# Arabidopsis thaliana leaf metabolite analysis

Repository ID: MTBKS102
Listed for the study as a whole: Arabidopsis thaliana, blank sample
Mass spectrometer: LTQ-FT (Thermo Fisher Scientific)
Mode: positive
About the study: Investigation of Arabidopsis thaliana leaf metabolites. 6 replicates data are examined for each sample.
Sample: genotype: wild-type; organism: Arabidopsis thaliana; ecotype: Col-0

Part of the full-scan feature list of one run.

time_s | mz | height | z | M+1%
1927 | 236.184 | 3.7e4 | - | -
1927 | 371.206 | 2.5e4 | - | -
1929 | 249.206 | 2.1e4 | - | -
1930 | 611.287 | 1.2e4 | - | -
1931 | 308.003 | 1.5e4 | - | -
1933 | 376.042 | 1.8e4 | - | -
1935 | 1101.642 | 2.0e4 | - | -
1936 | 271.188 | 1.8e4 | - | -
1941 | 378.039 | 1.4e4 | - | -
1942 | 249.206 | 1.8e4 | - | -
1943 | 540.612 | 1.6e4 | - | -
1944 | 378.028 | 7.6e3 | - | -
1947 | 426.233 | 3.6e4 | - | -
1947 | 249.206 | 1.9e4 | - | -
1950 | 811.918 | 2.8e4 | - | -
1950 | 378.038 | 1.2e4 | - | -
1951 | 431.189 | 2.3e4 | - | -
1952 | 409.207 | 2.7e4 | - | -
1953 | 524.176 | 1.8e4 | - | -
1953 | 310.000 | 1.2e4 | - | -
1953 | 236.184 | 3.6e4 | - | -
1953 | 207.065 | 2.8e4 | - | -
1954 | 530.601 | 2.4e4 | - | -
1954 | 225.074 | 2.0e4 | - | -
1956 | 377.041 | 2.4e4 | - | -
1956 | 609.291 | 2.0e4 | - | -
1958 | 1038.272 | 4.0e4 | - | -
1959 | 681.166 | 3.1e4 | - | -
1961 | 1065.239 | 1.5e4 | - | -
1962 | 1064.218 | 1.3e4 | - | -
1964 | 980.956 | 3.0e4 | - | -
1964 | 354.176 | 2.9e4 | - | -
1965 | 249.206 | 2.4e4 | - | -
1968 | 854.356 | 1.5e4 | - | -
1969 | 371.206 | 2.6e4 | - | -
1971 | 207.065 | 3.0e4 | - | -
1971 | 393.188 | 2.4e4 | - | -
1972 | 811.918 | 1.7e4 | - | -
1973 | 733.267 | 2.2e4 | - | -
1973 | 700.641 | 1.6e4 | - | -
1973 | 207.066 | 8.5e3 | - | -
1974 | 704.151 | 3.2e4 | - | -
1974 | 524.176 | 3.2e4 | - | -
1974 | 609.293 | 1.5e4 | - | -
1975 | 949.360 | 3.0e4 | 1 | 70
1976 | 271.188 | 1.8e4 | - | -
1981 | 714.188 | 2.2e4 | - | -
1981 | 235.178 | 1.8e4 | - | -
1985 | 811.919 | 1.8e4 | - | -
1987 | 249.206 | 1.7e4 | - | -
1998 | 379.038 | 2.5e4 | - | -
1999 | 236.184 | 2.8e4 | - | -
2000 | 409.207 | 1.8e4 | - | -
2001 | 426.233 | 2.8e4 | - | -
2004 | 249.206 | 2.0e4 | - | -
2004 | 868.374 | 3.6e4 | - | -
2004 | 913.240 | 1.5e4 | - | -
2004 | 376.031 | 7.5e3 | - | -
2006 | 378.029 | 6.7e3 | - | -
2007 | 540.612 | 2.5e4 | 3 | 54
2008 | 378.039 | 1.8e4 | - | -
2009 | 271.188 | 2.2e4 | - | -
2011 | 235.177 | 2.1e4 | - | -
2013 | 236.184 | 3.3e4 | - | -
2014 | 377.041 | 2.8e4 | - | -
2014 | 662.281 | 2.2e4 | - | -
2015 | 807.309 | 1.7e4 | - | -
2015 | 609.264 | 1.1e4 | - | -
2020 | 311.995 | 3.1e4 | - | -
2021 | 481.191 | 3.9e4 | - | -
2022 | 236.184 | 2.6e4 | - | -
2025 | 388.160 | 3.6e4 | - | -
2027 | 249.206 | 1.5e4 | - | -
2029 | 481.192 | 1.5e4 | - | -
2032 | 611.288 | 1.4e4 | - | -
2032 | 378.028 | 8.8e3 | - | -
2035 | 811.920 | 1.4e4 | - | -
2038 | 1139.657 | 3.9e4 | - | -
2040 | 249.206 | 2.7e4 | - | -
2040 | 308.003 | 1.3e4 | - | -
2044 | 236.184 | 3.8e4 | - | -
2047 | 742.219 | 2.9e4 | - | -
2047 | 811.921 | 1.8e4 | - | -
2049 | 913.240 | 2.4e4 | - | -
2052 | 1139.651 | 3.3e4 | - | -
2052 | 1102.657 | 2.6e4 | - | -
2053 | 589.266 | 2.0e4 | - | -
2054 | 980.305 | 1.7e4 | - | -
2058 | 811.918 | 2.4e4 | - | -
2058 | 1123.745 | 1.8e4 | - | -
2059 | 236.184 | 3.6e4 | - | -
2059 | 913.240 | 2.0e4 | - | -
2061 | 311.995 | 3.0e4 | - | -
2062 | 308.003 | 1.7e4 | - | -
2065 | 1124.628 | 3.7e4 | - | -
2065 | 747.174 | 2.6e4 | - | -
2065 | 376.042 | 2.3e4 | - | -
2065 | 379.038 | 2.3e4 | - | -
2066 | 249.206 | 2.7e4 | - | -
2068 | 377.041 | 2.3e4 | - | -
